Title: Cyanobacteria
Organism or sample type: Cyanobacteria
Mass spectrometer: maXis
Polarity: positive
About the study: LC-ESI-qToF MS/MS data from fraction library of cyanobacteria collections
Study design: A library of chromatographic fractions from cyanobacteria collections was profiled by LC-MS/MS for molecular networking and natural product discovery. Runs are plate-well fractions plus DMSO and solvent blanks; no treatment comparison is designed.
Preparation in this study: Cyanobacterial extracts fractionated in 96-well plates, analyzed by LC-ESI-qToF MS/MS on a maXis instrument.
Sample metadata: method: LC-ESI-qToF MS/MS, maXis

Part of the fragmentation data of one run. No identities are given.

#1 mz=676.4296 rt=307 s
#,peak_mz,RelativeIntensity
1,111.042,7
2,226.947,8
3,244.914,7
4,303.202,8
5,316.212,7
6,344.240,8
7,398.135,6
8,417.190,9
9,431.213,8
10,432.193,7
11,449.244,7
12,513.212,7
13,541.794,8
14,551.796,6
15,564.875,6
16,579.284,7
17,600.212,7
18,615.715,6
19,620.793,8
20,624.015,7
21,626.773,7
22,676.439,100

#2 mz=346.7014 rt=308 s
#,peak_mz,RelativeIntensity
1,91.059,7
2,109.102,7
3,122.057,6
4,133.109,6
5,137.002,6
6,167.951,7
7,200.090,7
8,204.097,18
9,212.121,8
10,213.041,6
11,215.942,5
12,230.922,6
13,260.854,6
14,269.175,5
15,270.921,6
16,272.164,8
17,289.151,7
18,290.164,8
19,306.129,6
20,328.706,7
21,340.219,6
22,346.704,100

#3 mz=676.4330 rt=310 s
#,peak_mz,RelativeIntensity
1,179.071,1
2,192.138,1
3,219.130,1
4,240.122,1
5,272.160,2
6,314.188,1
7,325.083,2
8,328.826,1
9,427.266,5
10,451.309,1
11,466.840,1
12,470.326,2
13,485.761,1
14,540.331,1
15,552.338,1
16,560.776,2
17,581.159,1
18,629.721,1
19,672.426,1
20,674.429,1
21,674.797,1
22,676.442,100

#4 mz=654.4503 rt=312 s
#,peak_mz,RelativeIntensity
1,130.150,2
2,137.095,2
3,153.817,3
4,168.142,2
5,171.790,3
6,222.184,12
7,223.187,5
8,250.180,100
9,251.184,13
10,363.264,48
11,364.269,21
12,365.270,3
13,446.271,2
14,450.832,3
15,452.803,2
16,476.347,66
17,477.348,20
18,478.352,7
19,484.117,3
20,489.241,2
21,637.426,6
22,638.439,3

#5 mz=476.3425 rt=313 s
#,peak_mz,RelativeIntensity
1,146.103,5
2,159.117,5
3,179.102,6
4,181.100,5
5,189.124,6
6,200.065,6
7,250.179,72
8,251.183,26
9,252.196,5
10,276.913,5
11,346.711,5
12,347.201,5
13,350.159,5
14,363.267,21
15,364.268,15
16,374.678,5
17,394.853,5
18,399.191,6
19,427.122,7
20,436.178,6
21,454.736,6
22,476.348,100

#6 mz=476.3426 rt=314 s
#,peak_mz,RelativeIntensity
1,163.083,4
2,187.163,4
3,196.133,6
4,197.841,5
5,249.076,4
6,250.178,100
7,251.180,8
8,333.679,4
9,346.702,11
10,347.213,5
11,351.128,8
12,363.262,15
13,364.269,19
14,377.874,4
15,388.683,4
16,389.193,4
17,410.161,4
18,416.872,7
19,424.477,5
20,454.214,4
21,474.824,4
22,476.345,94

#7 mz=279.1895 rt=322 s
#,peak_mz,RelativeIntensity
1,104.924,7
2,123.114,13
3,127.080,7
4,144.020,8
5,180.073,6
6,183.907,7
7,195.138,7
8,195.911,7
9,198.001,6
10,202.915,7
11,212.117,8
12,218.979,7
13,220.945,7
14,237.881,7
15,240.068,8
16,241.017,7
17,241.038,7
18,245.222,7
19,261.146,8
20,268.062,6
21,277.170,13
22,279.192,100

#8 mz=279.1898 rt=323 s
#,peak_mz,RelativeIntensity
1,95.085,3
2,114.057,3
3,121.103,4
4,123.116,3
5,135.079,3
6,135.116,3
7,137.067,3
8,139.134,4
9,149.099,3
10,161.094,3
11,165.051,3
12,173.133,3
13,201.051,3
14,203.074,3
15,209.091,3
16,216.137,3
17,243.159,3
18,252.107,3
19,263.206,3
20,277.121,3
21,277.176,7
22,279.193,100

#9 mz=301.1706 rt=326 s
#,peak_mz,RelativeIntensity
1,53.051,9
2,104.096,7
3,157.092,7
4,162.973,9
5,185.132,9
6,195.095,7
7,199.108,9
8,207.176,9
9,209.082,11
10,221.113,8
11,242.114,11
12,247.890,7
13,259.287,7
14,260.086,7
15,271.166,9
16,277.134,7
17,282.906,9
18,283.173,9
19,290.034,8
20,299.158,9
21,299.312,8
22,301.173,100

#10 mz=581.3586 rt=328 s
#,peak_mz,RelativeIntensity
1,121.102,5
2,204.158,6
3,205.158,4
4,226.175,10
5,226.953,5
6,230.117,5
7,230.205,5
8,261.152,6
9,327.159,5
10,339.270,10
11,343.040,4
12,344.202,5
13,352.299,5
14,370.076,5
15,387.158,4
16,438.175,5
17,440.979,4
18,470.656,5
19,482.033,8
20,578.411,6
21,579.280,8
22,581.362,100

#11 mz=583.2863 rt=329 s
#,peak_mz,RelativeIntensity
1,142.129,2
2,194.082,2
3,198.199,2
4,199.097,2
5,218.152,2
6,226.178,2
7,255.169,2
8,263.173,2
9,293.212,2
10,319.160,2
11,371.221,2
12,456.503,2
13,495.237,3
14,496.868,2
15,499.271,2
16,504.850,2
17,543.133,3
18,546.724,2
19,562.605,2
20,567.298,2
21,581.365,29
22,583.291,100

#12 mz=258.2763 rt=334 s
#,peak_mz,RelativeIntensity
1,109.102,5
2,122.103,4
3,130.093,5
4,148.968,4
5,161.074,4
6,175.116,6
7,179.068,5
8,183.077,7
9,186.995,4
10,187.144,4
11,189.156,6
12,196.079,5
13,198.116,5
14,208.180,5
15,215.182,5
16,216.931,6
17,216.969,6
18,219.095,5
19,220.067,5
20,239.216,5
21,256.263,14
22,258.279,100

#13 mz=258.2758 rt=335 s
#,peak_mz,RelativeIntensity
1,107.080,6
2,111.121,5
3,127.111,6
4,129.991,7
5,137.097,6
6,157.997,7
7,176.132,6
8,177.129,6
9,185.127,6
10,189.158,6
11,191.188,5
12,196.109,5
13,197.128,5
14,199.141,6
15,201.079,6
16,207.104,7
17,214.919,8
18,215.153,8
19,215.205,6
20,240.279,5
21,256.293,6
22,258.279,100

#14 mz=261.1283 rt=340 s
#,peak_mz,RelativeIntensity
1,56.937,5
2,68.953,6
3,127.907,6
4,171.099,5
5,175.989,5
6,191.110,4
7,194.934,4
8,195.168,5
9,197.970,4
10,203.068,7
11,230.952,4
12,237.927,6
13,238.105,5
14,241.115,6
15,252.259,6
16,258.272,9
17,259.074,4
18,259.110,10
19,259.280,15
20,259.319,5
21,261.129,100

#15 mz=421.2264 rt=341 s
#,peak_mz,RelativeIntensity
1,173.117,11
2,175.121,12
3,192.027,14
4,205.115,10
5,221.149,10
6,223.901,10
7,227.126,11
8,243.047,10
9,275.929,10
10,313.964,15
11,321.144,18
12,333.980,12
13,339.176,10
14,342.056,9
15,343.226,9
16,345.000,11
17,373.172,12
18,396.150,10
19,403.145,13
20,404.145,12
21,418.331,10
22,421.229,100

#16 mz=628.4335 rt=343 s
#,peak_mz,RelativeIntensity
1,158.966,6
2,164.078,8
3,177.134,6
4,195.148,6
5,218.917,7
6,275.153,6
7,284.149,6
8,303.206,7
9,331.142,9
10,360.218,6
11,393.903,6
12,413.206,7
13,419.268,6
14,421.186,8
15,421.227,7
16,423.853,6
17,429.057,6
18,492.886,6
19,512.859,8
20,541.214,6
21,616.345,6
22,628.440,100

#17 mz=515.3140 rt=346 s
#,peak_mz,RelativeIntensity
1,138.061,3
2,151.105,3
3,203.056,5
4,222.103,4
5,226.952,3
6,300.023,3
7,303.005,3
8,304.073,3
9,314.038,4
10,347.656,3
11,361.034,4
12,364.993,4
13,376.891,3
14,407.178,3
15,416.075,3
16,417.180,3
17,430.947,3
18,453.878,3
19,473.068,3
20,502.218,4
21,513.282,5
22,515.317,100

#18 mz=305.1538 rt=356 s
#,peak_mz,RelativeIntensity
1,121.063,6
2,121.096,6
3,125.095,6
4,140.063,6
5,152.929,6
6,156.138,6
7,159.122,9
8,191.172,6
9,215.175,6
10,218.196,6
11,227.156,7
12,244.863,7
13,251.233,7
14,255.997,7
15,265.853,8
16,270.161,10
17,271.156,8
18,281.091,6
19,284.156,10
20,286.220,6
21,303.175,6
22,305.156,100

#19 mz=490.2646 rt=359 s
#,peak_mz,RelativeIntensity
1,163.077,2
2,216.922,3
3,240.232,2
4,261.114,2
5,313.269,3
6,318.850,2
7,331.280,2
8,356.954,2
9,358.825,2
10,365.151,2
11,383.155,3
12,413.942,2
13,424.201,2
14,427.113,2
15,427.940,2
16,433.243,2
17,449.652,2
18,452.840,2
19,466.202,2
20,484.054,2
21,487.328,2
22,490.268,100

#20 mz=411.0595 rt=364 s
#,peak_mz,RelativeIntensity
1,122.977,15
2,124.977,10
3,127.061,9
4,140.053,20
5,145.070,9
6,153.045,15
7,157.994,9
8,181.044,11
9,220.014,9
10,252.994,100
11,254.002,10
12,254.991,78
13,255.993,37
14,256.991,50
15,307.013,10
16,315.181,10
17,371.153,16
18,373.249,14
19,381.197,10
20,385.655,10
21,409.070,60
22,411.064,89

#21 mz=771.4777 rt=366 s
#,peak_mz,RelativeIntensity
1,221.117,10
2,226.946,16
3,287.197,10
4,386.293,10
5,433.053,9
6,434.052,9
7,446.161,10
8,473.262,12
9,569.148,10
10,590.813,9
11,603.718,10
12,605.288,9
13,606.219,9
14,631.474,10
15,698.252,12
16,719.432,10
17,721.018,12
18,724.405,9
19,767.547,9
20,769.431,10
21,769.815,9
22,771.487,100

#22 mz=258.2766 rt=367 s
#,peak_mz,RelativeIntensity
1,111.117,6
2,117.091,6
3,121.102,6
4,135.966,7
5,142.075,6
6,143.881,5
7,149.023,6
8,150.924,5
9,150.951,4
10,151.118,5
11,162.968,5
12,163.174,7
13,163.945,6
14,169.100,7
15,173.038,5
16,203.178,9
17,206.920,7
18,219.102,8
19,234.955,5
20,256.262,13
21,256.300,30
22,258.277,100

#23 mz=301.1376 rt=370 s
#,peak_mz,RelativeIntensity
1,104.084,5
2,125.095,5
3,143.087,6
4,175.158,5
5,193.154,5
6,201.076,5
7,245.076,5
8,251.015,7
9,254.194,6
10,258.251,7
11,259.864,4
12,262.121,5
13,263.118,4
14,270.701,6
15,283.040,6
16,298.928,6
17,299.117,4
18,299.151,5
19,299.179,5
20,301.142,100

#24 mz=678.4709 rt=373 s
#,peak_mz,RelativeIntensity
1,121.063,42
2,165.092,29
3,171.076,35
4,198.948,31
5,213.111,32
6,215.181,36
7,271.219,30
8,291.244,45
9,297.080,31
10,351.064,36
11,353.227,29
12,359.105,34
13,364.880,30
14,411.085,32
15,465.408,32
16,474.868,37
17,475.124,38
18,476.205,30
19,494.183,31
20,535.318,43
21,622.822,30
22,678.479,100

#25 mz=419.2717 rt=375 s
#,peak_mz,RelativeIntensity
1,192.094,8
2,209.120,9
3,217.027,7
4,255.033,7
5,293.134,7
6,302.119,9
7,303.103,7
8,304.122,7
9,322.657,10
10,331.117,8
11,333.032,7
12,353.088,9
13,370.095,7
14,375.664,8
15,399.246,8
16,401.281,7
17,416.711,9
18,417.132,8
19,417.219,6
20,417.725,7
21,419.276,100

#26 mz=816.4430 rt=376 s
#,peak_mz,RelativeIntensity
1,203.076,3
2,247.132,3
3,358.128,3
4,390.191,5
5,399.401,3
6,412.203,3
7,441.271,6
8,453.925,3
9,506.246,3
10,541.853,3
11,541.908,3
12,640.846,3
13,646.375,3
14,658.020,3
15,669.202,3
16,694.342,4
17,714.411,3
18,723.938,3
19,748.068,4
20,749.000,3
21,763.900,4
22,816.451,100

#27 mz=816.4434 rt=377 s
#,peak_mz,RelativeIntensity
1,158.965,2
2,179.105,2
3,202.082,3
4,252.167,2
5,318.878,2
6,390.198,7
7,431.224,2
8,441.274,2
9,455.317,2
10,567.269,3
11,569.293,2
12,580.097,2
13,619.195,2
14,694.344,3
15,713.426,2
16,741.253,3
17,743.150,2
18,754.211,2
19,756.985,3
20,809.658,2
21,814.462,2
22,816.452,100

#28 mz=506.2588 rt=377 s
#,peak_mz,RelativeIntensity
1,112.053,4
2,129.075,5
3,138.094,6
4,159.066,5
5,164.105,19
6,164.131,6
7,177.110,5
8,192.103,7
9,197.038,5
10,200.952,5
11,212.060,5
12,221.146,6
13,287.160,4
14,291.055,5
15,327.282,4
16,387.264,5
17,421.206,4
18,441.279,14
19,448.301,4
20,463.246,4
21,503.362,5
22,506.263,100

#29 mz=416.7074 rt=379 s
#,peak_mz,RelativeIntensity
1,121.078,38
2,132.093,36
3,132.987,33
4,142.060,42
5,149.030,34
6,152.105,38
7,216.251,46
8,217.235,38
9,221.140,40
10,249.126,35
11,271.150,34
12,293.138,58
13,294.139,31
14,298.845,40
15,303.133,32
16,322.154,33
17,330.910,40
18,332.948,33
19,397.298,41
20,410.225,50
21,414.269,34
22,414.424,100

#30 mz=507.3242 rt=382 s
#,peak_mz,RelativeIntensity
1,51.044,2
2,133.092,1
3,161.131,1
4,164.107,1
5,181.123,2
6,195.129,2
7,215.093,1
8,243.113,2
9,271.133,2
10,274.031,2
11,347.704,1
12,359.202,1
13,374.164,1
14,421.216,2
15,426.249,1
16,437.239,2
17,440.172,2
18,471.027,1
19,473.268,2
20,483.261,1
21,505.325,2
22,507.330,100

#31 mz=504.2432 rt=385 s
#,peak_mz,RelativeIntensity
1,103.053,18
2,161.063,20
3,171.063,18
4,177.110,18
5,188.062,17
6,243.119,19
7,259.111,21
8,271.933,18
9,285.187,17
10,287.173,17
11,323.207,17
12,329.189,20
13,337.712,19
14,346.054,21
15,360.206,31
16,361.208,18
17,384.343,17
18,419.182,19
19,421.211,20
20,485.346,35
21,502.375,18
22,504.246,100

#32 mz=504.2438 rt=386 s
#,peak_mz,RelativeIntensity
1,105.989,10
2,134.107,8
3,164.925,13
4,178.118,8
5,186.129,9
6,200.103,9
7,243.134,10
8,291.129,10
9,306.159,9
10,311.156,11
11,333.111,8
12,336.261,10
13,346.117,8
14,359.200,8
15,377.212,9
16,422.211,9
17,425.719,9
18,439.963,9
19,448.175,13
20,453.263,9
21,460.845,10
22,504.243,100

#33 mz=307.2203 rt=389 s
#,peak_mz,RelativeIntensity
1,105.069,7
2,107.086,9
3,135.934,8
4,147.117,8
5,149.022,8
6,156.135,7
7,166.067,7
8,172.094,9
9,172.957,8
10,212.166,8
11,233.192,7
12,251.222,7
13,252.157,11
14,257.734,9
15,261.081,7
16,265.155,7
17,268.993,9
18,276.097,10
19,291.268,8
20,305.158,63
21,305.210,13
22,307.223,100

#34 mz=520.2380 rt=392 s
#,peak_mz,RelativeIntensity
1,124.088,7
2,146.102,5
3,147.066,5
4,248.213,4
5,252.885,6
6,255.029,6
7,276.055,5
8,422.309,5
9,432.223,10
10,454.896,5
11,456.323,6
12,473.172,6
13,501.817,7
14,517.261,3
15,517.317,6
16,517.377,11
17,518.337,5
18,520.246,100

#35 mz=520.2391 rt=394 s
#,peak_mz,RelativeIntensity
1,104.108,1
2,114.091,1
3,153.062,1
4,179.091,1
5,221.135,1
6,262.921,1
7,277.807,1
8,298.336,1
9,315.238,1
10,321.203,1
11,333.177,1
12,387.302,1
13,432.222,1
14,456.217,1
15,468.207,1
16,485.803,1
17,487.726,1
18,489.574,1
19,495.156,1
20,511.274,1
21,518.358,1
22,520.243,100

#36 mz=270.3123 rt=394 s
#,peak_mz,RelativeIntensity
1,72.061,5
2,98.976,5
3,158.962,7
4,183.066,5
5,186.983,5
6,196.142,5
7,206.906,5
8,208.130,4
9,229.167,7
10,230.015,4
11,231.121,7
12,233.183,5
13,248.106,4
14,253.211,4
15,268.123,7
16,268.185,9
17,270.315,100

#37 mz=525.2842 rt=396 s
#,peak_mz,RelativeIntensity
1,251.166,8
2,270.324,11
3,283.985,8
4,286.320,7
5,291.225,7
6,320.227,8
7,326.076,8
8,337.123,7
9,354.128,6
10,396.281,7
11,430.695,7
12,437.229,9
13,439.237,8
14,454.968,7
15,458.861,8
16,475.244,7
17,486.896,7
18,522.242,100
19,522.594,7
20,522.855,10
21,523.246,34
22,525.284,14

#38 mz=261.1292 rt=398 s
#,peak_mz,RelativeIntensity
1,136.013,9
2,150.133,6
3,157.101,6
4,161.966,6
5,167.082,5
6,179.912,7
7,206.995,8
8,219.093,6
9,219.928,6
10,230.144,7
11,237.114,8
12,238.117,8
13,242.892,7
14,243.059,8
15,243.211,5
16,249.154,11
17,249.836,6
18,258.281,6
19,259.085,8
20,259.152,7
21,259.281,16
22,261.130,100

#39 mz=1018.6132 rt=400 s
#,peak_mz,RelativeIntensity
1,180.104,18
2,214.142,20
3,245.181,10
4,283.199,38
5,283.257,9
6,284.197,20
7,311.194,46
8,312.202,13
9,331.210,11
10,406.251,9
11,406.279,12
12,424.286,22
13,426.290,9
14,444.279,22
15,472.279,100
16,473.282,23
17,474.282,18
18,529.799,9
19,585.366,35
20,628.355,10
21,955.374,10
22,1018.622,82

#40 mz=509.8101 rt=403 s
#,peak_mz,RelativeIntensity
1,134.095,15
2,255.172,10
3,283.202,14
4,315.161,10
5,342.708,11
6,377.232,17
7,380.745,24
8,381.244,19
9,381.751,23
10,394.824,10
11,406.263,27
12,430.150,12
13,434.265,10
14,450.779,11
15,467.307,11
16,472.278,15
17,473.280,20
18,473.323,12
19,475.817,10
20,507.328,60
21,507.799,11
22,509.814,100

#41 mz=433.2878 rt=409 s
#,peak_mz,RelativeIntensity
1,145.053,7
2,156.078,7
3,177.111,7
4,193.159,7
5,212.111,6
6,213.125,7
7,226.953,20
8,290.918,6
9,293.129,8
10,313.103,6
11,350.161,6
12,365.137,9
13,377.188,6
14,385.150,7
15,386.206,5
16,391.725,8
17,392.158,6
18,413.249,6
19,416.261,6
20,430.316,6
21,431.272,9
22,433.289,100

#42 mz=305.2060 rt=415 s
#,peak_mz,RelativeIntensity
1,109.099,7
2,125.017,6
3,137.006,7
4,159.119,8
5,171.977,8
6,172.089,6
7,186.825,7
8,200.176,7
9,218.084,7
10,219.173,7
11,225.144,6
12,227.045,7
13,245.923,6
14,247.057,6
15,248.740,10
16,258.816,6
17,264.016,6
18,287.239,13
19,289.206,7
20,300.940,8
21,303.144,7
22,305.207,100

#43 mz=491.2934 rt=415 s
#,peak_mz,RelativeIntensity
1,147.062,9
2,188.885,7
3,209.044,7
4,223.109,7
5,288.923,9
6,307.089,10
7,352.160,7
8,355.301,6
9,357.277,6
10,379.170,7
11,380.167,7
12,383.157,6
13,385.166,6
14,406.003,8
15,410.297,6
16,412.910,6
17,444.538,11
18,453.191,8
19,463.275,6
20,488.332,9
21,489.336,6
22,491.295,100

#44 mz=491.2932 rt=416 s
#,peak_mz,RelativeIntensity
1,141.002,6
2,149.125,6
3,161.091,7
4,186.037,7
5,207.095,6
6,212.959,9
7,220.933,14
8,257.092,7
9,285.230,7
10,288.921,8
11,313.280,7
12,323.107,6
13,347.118,6
14,373.080,6
15,382.200,6
16,402.178,8
17,410.245,6
18,417.302,7
19,420.308,6
20,473.307,7
21,489.316,10
22,491.298,100

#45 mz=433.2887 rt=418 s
#,peak_mz,RelativeIntensity
1,119.087,3
2,143.085,3
3,219.055,3
4,226.949,3
5,227.078,4
6,236.924,3
7,254.092,3
8,293.136,3
9,311.297,3
10,347.163,3
11,360.192,3
12,362.924,5
13,384.921,3
14,397.752,3
15,399.306,3
16,406.220,4
17,410.435,3
18,415.255,5
19,430.392,6
20,431.280,5
21,431.391,4
22,433.293,100

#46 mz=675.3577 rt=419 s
#,peak_mz,RelativeIntensity
1,179.974,9
2,184.983,7
3,199.083,8
4,216.119,7
5,241.031,7
6,257.016,8
7,268.077,7
8,284.908,7
9,344.017,7
10,347.214,8
11,349.173,100
12,350.179,26
13,352.231,8
14,375.012,8
15,404.897,7
16,419.113,7
17,428.809,8
18,510.167,8
19,609.791,7
20,621.271,8
21,673.275,12
22,673.432,7

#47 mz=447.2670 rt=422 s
#,peak_mz,RelativeIntensity
1,115.064,7
2,209.136,7
3,235.117,6
4,245.954,6
5,251.119,7
6,265.104,6
7,275.199,8
8,282.280,6
9,311.163,6
10,319.091,6
11,333.133,6
12,336.111,6
13,346.650,8
14,377.220,8
15,394.175,8
16,400.025,6
17,403.880,8
18,409.197,6
19,416.160,7
20,439.245,6
21,445.330,10
22,447.269,100

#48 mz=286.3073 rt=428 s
#,peak_mz,RelativeIntensity
1,62.022,1
2,96.085,1
3,113.060,1
4,147.951,1
5,158.116,1
6,166.093,2
7,205.183,1
8,211.217,1
9,220.941,1
10,226.916,2
11,245.155,1
12,250.079,2
13,250.910,2
14,257.156,2
15,262.962,1
16,268.297,3
17,269.221,2
18,269.859,2
19,270.320,1
20,284.296,1
21,284.331,11
22,286.309,100

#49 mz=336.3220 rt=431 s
#,peak_mz,RelativeIntensity
1,95.084,12
2,109.104,25
3,121.101,12
4,139.115,11
5,142.120,25
6,149.135,15
7,151.148,14
8,153.125,15
9,156.142,22
10,161.131,19
11,175.147,27
12,203.177,11
13,212.202,14
14,219.212,12
15,226.219,11
16,254.253,12
17,277.259,11
18,301.287,51
19,302.292,11
20,319.302,100
21,320.302,20
22,336.326,84

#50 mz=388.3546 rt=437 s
#,peak_mz,RelativeIntensity
1,105.068,15
2,133.104,8
3,134.100,8
4,145.063,12
5,149.024,19
6,164.989,8
7,183.066,8
8,207.161,7
9,215.140,8
10,242.210,8
11,248.932,9
12,283.093,7
13,303.907,7
14,309.190,9
15,322.864,7
16,324.257,10
17,345.200,9
18,349.187,10
19,359.184,9
20,371.026,8
21,371.352,7
22,388.360,100

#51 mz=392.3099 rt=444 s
#,peak_mz,RelativeIntensity
1,113.034,3
2,137.081,4
3,149.022,3
4,151.093,4
5,164.104,6
6,178.122,6
7,191.176,3
8,206.149,4
9,220.167,6
10,221.174,37
11,222.173,5
12,235.187,6
13,236.156,8
14,250.178,12
15,264.191,4
16,290.212,5
17,293.209,3
18,374.301,19
19,375.307,4
20,376.311,3
21,390.284,3
22,392.313,100

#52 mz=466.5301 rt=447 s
#,peak_mz,RelativeIntensity
1,94.949,8
2,135.113,7
3,146.090,7
4,149.130,8
5,170.984,7
6,171.107,9
7,177.120,7
8,257.204,7
9,283.186,8
10,291.095,7
11,301.852,7
12,355.274,8
13,375.231,7
14,390.245,8
15,399.146,9
16,415.814,8
17,422.231,7
18,436.253,7
19,463.274,7
20,463.800,7
21,464.754,7
22,466.533,100

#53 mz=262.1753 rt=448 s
#,peak_mz,RelativeIntensity
1,94.947,4
2,129.983,4
3,140.985,4
4,153.064,5
5,157.976,3
6,165.934,4
7,167.033,4
8,184.106,3
9,199.209,4
10,201.077,4
11,219.102,3
12,222.925,4
13,243.050,3
14,260.130,4
15,262.179,100

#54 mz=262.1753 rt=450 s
#,peak_mz,RelativeIntensity
1,128.152,8
2,139.966,7
3,157.816,7
4,173.130,7
5,177.189,7
6,180.932,5
7,182.982,7
8,199.934,10
9,201.132,6
10,219.960,6
11,232.132,6
12,248.216,7
13,252.100,7
14,259.277,7
15,262.179,100

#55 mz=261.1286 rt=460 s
#,peak_mz,RelativeIntensity
1,111.045,4
2,129.992,4
3,133.085,5
4,195.139,5
5,208.179,4
6,220.938,4
7,222.212,5
8,229.118,5
9,234.037,4
10,237.116,5
11,240.074,4
12,243.053,4
13,244.887,5
14,249.185,4
15,252.100,6
16,259.080,11
17,259.113,4
18,259.152,4
19,259.207,5
20,259.283,12
21,261.131,100

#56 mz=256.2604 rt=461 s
#,peak_mz,RelativeIntensity
1,96.925,5
2,102.095,7
3,189.082,6
4,213.917,6
5,223.201,6
6,256.262,100

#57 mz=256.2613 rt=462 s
#,peak_mz,RelativeIntensity
1,112.115,1
2,116.107,1
3,116.898,1
4,121.100,1
5,135.115,1
6,137.089,1
7,142.157,1
8,149.134,2
9,153.122,1
10,157.973,1
11,165.167,1
12,166.916,1
13,172.167,1
14,189.174,1
15,195.954,1
16,209.090,1
17,214.926,1
18,218.927,1
19,230.841,1
20,247.115,1
21,254.174,1
22,256.262,100

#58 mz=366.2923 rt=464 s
#,peak_mz,RelativeIntensity
1,157.101,28
2,178.035,36
3,228.856,29
4,251.077,28
5,257.124,33
6,266.066,32
7,285.848,34
8,291.193,27
9,299.129,30
10,301.136,33
11,303.174,39
12,315.202,40
13,318.216,37
14,323.775,33
15,325.212,68
16,345.235,25
17,349.248,41
18,364.165,27
19,364.353,25
20,366.296,100

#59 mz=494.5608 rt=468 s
#,peak_mz,RelativeIntensity
1,135.005,6
2,158.101,6
3,226.953,10
4,242.281,7
5,243.276,5
6,267.136,5
7,270.317,12
8,288.920,17
9,294.936,6
10,309.822,6
11,311.176,6
12,313.272,6
13,325.353,5
14,341.106,6
15,362.899,6
16,397.314,6
17,413.282,6
18,415.152,6
19,419.291,6
20,435.195,6
21,471.277,7
22,494.566,100

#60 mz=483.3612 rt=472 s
#,peak_mz,RelativeIntensity
1,172.998,7
2,177.106,6
3,179.176,6
4,202.155,6
5,226.945,7
6,259.116,6
7,267.138,8
8,284.268,8
9,313.226,6
10,359.204,7
11,369.821,6
12,382.354,6
13,412.225,7
14,424.741,6
15,445.254,6
16,450.752,7
17,452.473,7
18,474.284,7
19,475.339,8
20,479.295,7
21,481.256,41
22,483.364,100

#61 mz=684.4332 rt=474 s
#,peak_mz,RelativeIntensity
1,193.090,3
2,198.053,3
3,220.929,3
4,221.128,3
5,226.953,3
6,289.193,4
7,329.243,3
8,350.303,3
9,351.252,3
10,351.293,3
11,353.164,3
12,353.266,100
13,354.269,15
14,355.269,5
15,361.234,3
16,381.251,3
17,571.885,3
18,597.356,3
19,617.333,3
20,643.402,3
21,645.210,3
22,684.434,12

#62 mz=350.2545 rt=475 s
#,peak_mz,RelativeIntensity
1,137.129,6
2,138.848,8
3,151.115,6
4,219.190,6
5,231.145,8
6,239.237,22
7,240.240,10
8,244.972,6
9,249.140,8
10,282.902,6
11,289.258,7
12,297.707,7
13,313.208,9
14,313.274,35
15,315.213,6
16,316.221,7
17,320.077,6
18,327.912,8
19,331.284,10
20,333.294,6
21,348.177,6
22,350.257,100

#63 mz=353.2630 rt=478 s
#,peak_mz,RelativeIntensity
1,98.982,8
2,127.890,8
3,145.098,7
4,173.082,9
5,177.125,11
6,180.116,10
7,197.121,8
8,207.029,9
9,207.181,8
10,209.110,8
11,268.106,10
12,295.280,10
13,308.311,8
14,311.173,7
15,315.718,10
16,333.239,18
17,335.206,8
18,349.182,7
19,351.193,7
20,351.253,41
21,351.342,8
22,353.264,100
